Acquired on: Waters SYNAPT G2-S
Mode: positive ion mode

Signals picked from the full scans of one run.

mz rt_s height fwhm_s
134.9535 23 1.1e3 6
111.9681 23 1.1e3 7
321.1302 23 1.0e3 9
308.1203 23 1.0e3 6
405.1017 23 1.0e3 9
118.9671 23 9.6e2 9
359.1043 23 9.4e2 7
400.2330 23 9.3e2 7
151.0866 23 8.7e2 4
145.9894 23 7.5e2 8
261.1034 24 6.7e6 7
325.0959 24 3.4e6 10
243.0927 24 2.6e5 7
139.0552 24 2.5e5 7
315.1929 24 8.1e4 8
123.0552 24 3.8e4 7
339.0748 24 2.7e4 8
335.1551 24 1.7e4 8
257.0718 24 1.6e4 7
437.1928 24 1.4e4 13
299.2939 24 1.2e4 9
441.1967 24 1.1e4 8
241.0969 24 1.1e4 7
431.1373 24 9.5e3 8
521.1841 24 9.5e3 10
255.1125 24 9.4e3 7
409.1554 24 9.4e3 8
521.0366 24 9.0e3 8
463.1780 24 8.9e3 10
109.0446 24 8.8e3 7
380.2243 24 8.4e3 7
271.2629 24 7.3e3 8
393.1356 24 7.2e3 7
244.0767 24 7.0e3 7
111.0604 24 6.8e3 7
261.6105 24 6.4e3 7
543.0185 24 6.3e3 10
383.1050 24 6.3e3 7
124.0391 24 6.0e3 8
119.0490 24 5.5e3 8
439.1819 24 5.3e3 8
553.2257 24 5.3e3 9
499.2019 24 5.1e3 8
219.1741 24 5.1e3 9
338.3414 24 5.0e3 9
285.1028 24 4.8e3 7
275.1187 24 4.7e3 8
323.0797 24 4.6e3 9
181.0658 24 4.6e3 8
291.1950 24 4.5e3 7
261.3703 24 4.4e3 9
106.0285 24 4.4e3 7
347.1829 24 4.4e3 8
525.2019 24 4.3e3 8
352.1928 24 4.3e3 7
365.0351 24 4.1e3 10
261.4822 24 4.0e3 10
387.0661 24 3.9e3 8
261.6673 24 3.7e3 8
303.6673 24 3.6e3 8
303.6436 24 3.5e3 6
357.0334 24 3.5e3 7
261.4161 24 3.4e3 7
377.1636 24 3.3e3 7
107.0491 24 3.3e3 9
373.0460 24 3.3e3 8
205.1221 24 3.2e3 10
203.1064 24 3.2e3 8
421.2504 24 3.2e3 7
303.5206 24 3.2e3 7
136.0556 24 3.2e3 8
270.1033 24 3.1e3 7
695.1154 24 3.0e3 5
455.2122 24 3.0e3 8
303.5982 24 2.9e3 7
477.1931 24 2.9e3 10
303.7607 24 2.8e3 6
303.7089 24 2.7e3 9
312.3258 24 2.7e3 9
325.4602 24 2.7e3 7
303.3879 24 2.7e3 8
317.0929 24 2.7e3 7
303.6530 24 2.6e3 8
365.1657 24 2.6e3 8
261.6523 24 2.5e3 9
379.7031 24 2.5e3 7
130.9582 24 2.4e3 9
393.0092 24 2.3e3 5
306.0885 24 2.3e3 7
261.4915 24 2.2e3 9
386.3779 24 2.2e3 8
303.7816 24 2.0e3 8
351.1499 24 2.0e3 8
429.0106 24 2.0e3 5
261.4299 24 2.0e3 9
259.0866 24 1.9e3 7
323.2251 24 1.9e3 9
303.7988 24 1.9e3 8
105.0446 24 1.9e3 7
455.1420 24 1.9e3 8
325.8222 24 1.8e3 9
299.0507 24 1.8e3 8
284.2944 24 1.8e3 9
311.1664 24 1.8e3 7
303.3990 24 1.8e3 8
325.4415 24 1.8e3 12
697.1131 24 1.8e3 4
325.5470 24 1.7e3 8
325.6439 24 1.7e3 9
261.3986 24 1.7e3 9
398.2334 24 1.6e3 5
262.0852 24 1.5e3 4
295.1934 24 1.5e3 10
308.2943 24 1.5e3 9
393.1608 24 1.5e3 8
303.6273 24 1.5e3 10
387.1474 24 1.5e3 8
349.1346 24 1.5e3 7
447.1113 24 1.5e3 9
303.6132 24 1.4e3 11
547.2384 24 1.4e3 9
163.1115 24 1.4e3 9
237.1458 24 1.3e3 9
645.2169 24 1.3e3 13
277.0947 24 1.3e3 10
316.9297 24 1.3e3 8
132.9555 24 1.3e3 9
135.0552 24 1.2e3 7
325.4818 24 1.2e3 7
467.2037 24 1.2e3 8
247.0838 24 1.2e3 12
184.0934 24 1.2e3 7
193.9300 24 1.1e3 14
127.9792 24 1.1e3 9
265.2524 24 1.1e3 15
155.9743 24 1.1e3 14
118.0651 24 1.1e3 14
325.4095 24 1.0e3 13
191.1429 24 1.0e3 16
365.1356 24 1.0e3 8
244.2635 24 1.0e3 10
235.1689 24 1.0e3 10
529.2284 24 9.6e2 6
310.3100 24 9.3e2 7
279.2313 24 8.9e2 10
203.1428 24 8.8e2 7
414.2737 24 8.7e2 15
321.2395 24 7.5e2 9
309.1219 25 9.7e3 10
401.1439 25 9.3e3 9
615.3374 25 7.0e3 9
531.2433 25 5.9e3 9
415.2111 25 4.1e3 9
547.1833 25 3.5e3 13
627.2249 25 2.6e3 9
440.1844 25 2.6e3 8
272.2629 25 2.4e3 10
97.9686 25 2.0e3 8
321.0639 25 1.9e3 10
329.2422 25 1.8e3 12
303.4680 25 1.8e3 9
325.5974 25 1.8e3 9
325.6097 25 1.8e3 10
303.3845 25 1.7e3 8
477.1230 25 1.7e3 10
249.1843 25 1.6e3 9
303.8224 25 1.6e3 8
325.8313 25 1.5e3 7
545.2231 25 1.5e3 6
119.0855 25 1.4e3 13
347.1210 25 1.4e3 4
325.8040 25 1.4e3 6
325.4514 25 1.4e3 13
221.1163 25 1.4e3 8
537.1819 25 1.2e3 13
115.9639 25 1.2e3 13
611.2314 25 1.2e3 9
322.0870 25 1.2e3 4
148.9684 25 1.1e3 12
717.2708 25 1.1e3 4
198.0922 25 1.1e3 14
419.1538 25 1.0e3 8
389.1297 25 1.0e3 7
263.2361 25 8.2e2 10
331.1247 25 8.0e2 8
397.3822 26 6.9e3 9
605.3088 26 5.8e3 9
442.1707 26 3.7e3 10
542.3725 26 3.3e3 10
325.6632 26 3.2e3 8
453.1673 26 2.6e3 15
395.3669 26 2.2e3 13
303.5505 26 2.1e3 13
325.1433 26 1.8e3 9
325.3796 26 1.7e3 10
261.3792 26 1.7e3 9
325.3412 26 1.6e3 10
325.5536 26 1.5e3 13
371.1004 26 1.4e3 13
825.3110 26 1.3e3 12
